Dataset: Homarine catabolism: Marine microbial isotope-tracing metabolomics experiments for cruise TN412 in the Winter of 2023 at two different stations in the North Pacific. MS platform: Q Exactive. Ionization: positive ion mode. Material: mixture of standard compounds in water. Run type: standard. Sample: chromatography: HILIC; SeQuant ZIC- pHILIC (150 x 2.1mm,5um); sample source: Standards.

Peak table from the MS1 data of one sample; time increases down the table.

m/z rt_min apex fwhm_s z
338.056 6.82 3.9e4 49 -
335.978 6.82 3.1e4 12 -
304.248 6.82 2.9e4 35 -
102.128 6.82 2.7e4 16 -
132.102 6.82 2.7e4 8 -
144.982 6.83 2.1e5 296 -
266.124 6.83 8.7e4 36 -
217.107 6.83 8.0e4 31 -
343.137 6.83 7.8e4 19 -
233.112 6.83 4.4e4 37 -
325.038 6.83 4.0e4 51 -
335.158 6.83 3.9e4 80 -
163.075 6.83 3.5e4 11 -
230.140 6.83 2.9e4 37 -
366.212 6.85 4.7e4 9 -
105.045 6.85 4.2e4 40 -
156.991 6.85 2.7e4 19 -
64.017 6.86 9.6e4 9 -
97.065 6.86 3.1e4 25 -
140.082 6.88 2.0e5 5 -
137.082 6.88 1.9e5 5 -
101.071 6.88 1.8e5 7 -
136.087 6.88 1.2e5 4 -
139.018 6.88 1.2e5 26 -
151.098 6.88 1.1e5 5 -
117.066 6.88 1.1e5 4 -
152.082 6.88 9.5e4 4 -
164.093 6.88 7.5e4 3 -
139.098 6.88 7.3e4 8 -
115.123 6.88 6.7e4 45 -
176.093 6.88 5.9e4 7 -
175.098 6.88 5.6e4 8 -
97.089 6.88 5.5e4 7 -
112.051 6.88 5.5e4 5 -
144.077 6.88 5.4e4 6 -
313.143 6.88 4.9e4 25 -
148.087 6.88 3.6e4 4 -
126.103 6.88 3.4e4 6 -
128.071 6.88 3.1e4 11 -
85.040 6.88 3.0e4 5 -
115.087 6.88 3.0e4 8 -
166.975 6.88 3.0e4 13 -
72.045 6.88 2.7e4 16 -
135.067 6.89 3.3e4 9 -
165.068 6.89 3.2e4 14 -
384.358 6.89 3.1e4 5 -
96.056 6.89 2.7e4 14 -
241.004 6.92 4.4e4 28 -
150.027 6.92 3.2e4 42 -
366.373 6.94 3.1e4 29 -
162.985 6.94 2.7e4 16 -
339.130 6.95 1.4e5 36 -
312.041 6.95 9.7e4 46 -
315.301 6.95 5.6e4 68 -
67.042 6.95 3.6e4 40 -
297.049 6.97 3.3e4 41 -
65.027 6.97 2.7e4 24 -
355.368 6.98 3.3e4 31 -
108.081 7.00 2.9e4 28 -
234.097 7.01 4.2e4 31 -
166.050 7.01 3.0e4 25 -
94.046 7.03 2.2e5 36 -
105.045 7.03 3.8e4 22 -
135.102 7.03 3.3e4 45 -
298.028 7.06 6.1e4 24 -
103.087 7.07 2.2e5 4 -
99.075 7.07 2.7e4 10 -
259.148 7.09 2.9e4 17 -
69.045 7.11 3.1e4 21 -
320.010 7.12 6.9e4 29 -
102.092 7.14 2.6e5 102 -
225.207 7.14 1.3e5 78 -
226.108 7.15 3.2e4 6 -
250.051 7.17 7.3e4 20 -
256.166 7.17 4.9e4 70 -
184.108 7.17 3.9e4 21 -
111.039 7.17 3.5e4 12 -
89.108 7.17 3.5e4 16 -
500.995 7.17 2.9e4 25 -
154.086 7.17 2.8e4 28 -
102.034 7.18 3.7e4 18 -
245.096 7.20 3.0e4 16 -
272.020 7.21 3.0e4 13 -
142.052 7.21 2.7e4 7 -
193.095 7.23 1.0e5 56 -
158.081 7.23 5.2e4 42 -
270.965 7.23 5.0e4 42 -
394.171 7.23 3.5e4 16 -
109.102 7.23 3.2e4 24 -
352.036 7.24 4.7e4 18 -
152.047 7.24 3.7e4 65 -
186.222 7.24 3.1e4 11 -
335.978 7.24 2.9e4 17 -
261.121 7.26 1.4e5 94 -
139.050 7.26 3.9e4 41 -
143.082 7.26 3.3e4 14 -
141.066 7.26 3.2e4 13 -
154.098 7.26 3.2e4 6 -
123.067 7.26 3.0e4 17 -
125.090 7.26 2.8e4 17 -
168.033 7.26 2.7e4 7 -
77.039 7.27 3.9e4 23 -
384.359 7.27 3.0e4 17 -
153.139 7.29 3.2e4 48 -
93.045 7.29 3.2e4 40 -
165.068 7.29 2.9e4 18 -
231.981 7.29 2.9e4 25 -
84.012 7.29 2.7e4 9 -
330.264 7.30 2.7e4 24 -
101.035 7.30 2.7e4 16 -
85.077 7.32 2.1e5 8 -
225.072 7.32 3.4e4 18 -
89.060 7.32 2.8e4 80 -
143.049 7.33 2.9e4 18 -
112.051 7.35 5.2e4 21 -
122.097 7.37 2.7e4 8 -
145.099 7.38 7.7e4 10 -
88.051 7.38 4.9e4 74 -
354.986 7.38 3.7e4 20 -
168.069 7.38 3.5e4 6 -
116.017 7.38 3.4e4 10 -
120.066 7.38 3.2e4 28 -
290.049 7.40 7.3e4 37 -
292.999 7.40 7.2e4 36 -
127.444 7.40 6.0e4 8 -
141.113 7.40 4.5e4 5 -
166.050 7.40 4.0e4 7 -
160.097 7.40 2.9e4 29 -
80.050 7.41 1.2e5 61 -
376.981 7.41 8.3e4 37 -
213.087 7.41 6.6e4 35 -
95.044 7.41 5.8e4 11 -
199.169 7.41 5.0e4 8 -
94.546 7.41 3.5e4 22 -
95.019 7.41 3.4e4 95 -
146.081 7.43 8.1e4 39 -
329.280 7.43 5.2e4 9 -
204.994 7.43 4.3e4 38 -
325.114 7.44 7.6e4 22 -
129.080 7.46 6.5e4 12 -
82.066 7.46 5.1e4 22 -
112.076 7.46 4.8e4 19 -
209.059 7.46 4.8e4 19 -
208.063 7.46 4.7e4 8 -
166.035 7.47 2.3e5 37 -
127.179 7.47 6.6e4 12 -
114.128 7.47 3.8e4 19 -
129.073 7.49 1.1e5 12 -
215.088 7.49 6.8e4 6 -
290.269 7.49 5.0e4 5 -
186.996 7.50 1.7e5 38 -
89.072 7.50 1.5e5 4 -
149.082 7.50 1.2e5 6 -
108.056 7.50 1.1e5 9 -
138.066 7.50 1.0e5 9 -
182.013 7.50 1.0e5 44 -
126.702 7.50 1.0e5 15 -
252.109 7.50 9.3e4 8 -
358.091 7.50 8.5e4 24 -
195.088 7.50 8.3e4 15 -
165.114 7.50 8.1e4 15 -
157.097 7.50 5.7e4 11 -
114.055 7.50 5.2e4 18 -
435.107 7.52 2.1e5 14 -
119.090 7.52 1.1e5 69 -
252.967 7.52 9.2e4 18 -
247.072 7.52 9.1e4 11 -
127.446 7.52 7.9e4 10 -
246.038 7.52 7.6e4 9 -
88.113 7.52 6.7e4 96 -
185.063 7.53 2.5e5 15 -
340.155 7.53 2.1e5 13 -
245.117 7.53 1.7e5 14 -
173.011 7.53 1.1e5 10 -
330.060 7.53 1.0e5 13 -
417.134 7.53 8.9e4 16 -
365.205 7.53 8.7e4 16 -
68.025 7.53 6.2e4 14 -
248.170 7.53 6.2e4 9 -
75.100 7.53 6.0e4 56 -
235.100 7.53 5.4e4 6 -
422.111 7.55 1.8e5 15 -
287.164 7.55 1.5e5 8 -
148.061 7.55 1.4e5 14 -
289.015 7.55 1.1e5 40 -
180.159 7.55 5.7e4 20 -
216.095 7.55 5.2e4 16 -
84.064 7.55 4.0e4 7 -
130.086 7.56 1.0e5 42 -
223.039 7.58 4.9e4 13 -
127.148 7.59 8.8e4 5 -
158.081 7.59 5.9e4 15 -
388.208 7.61 1.5e5 14 -
257.153 7.61 6.5e4 24 -
256.166 7.61 5.5e4 13 -
91.042 7.61 4.0e4 9 -
129.066 7.63 8.8e4 24 -
284.197 7.63 6.2e4 61 -
126.998 7.63 5.8e4 4 -
199.169 7.63 4.9e4 23 -
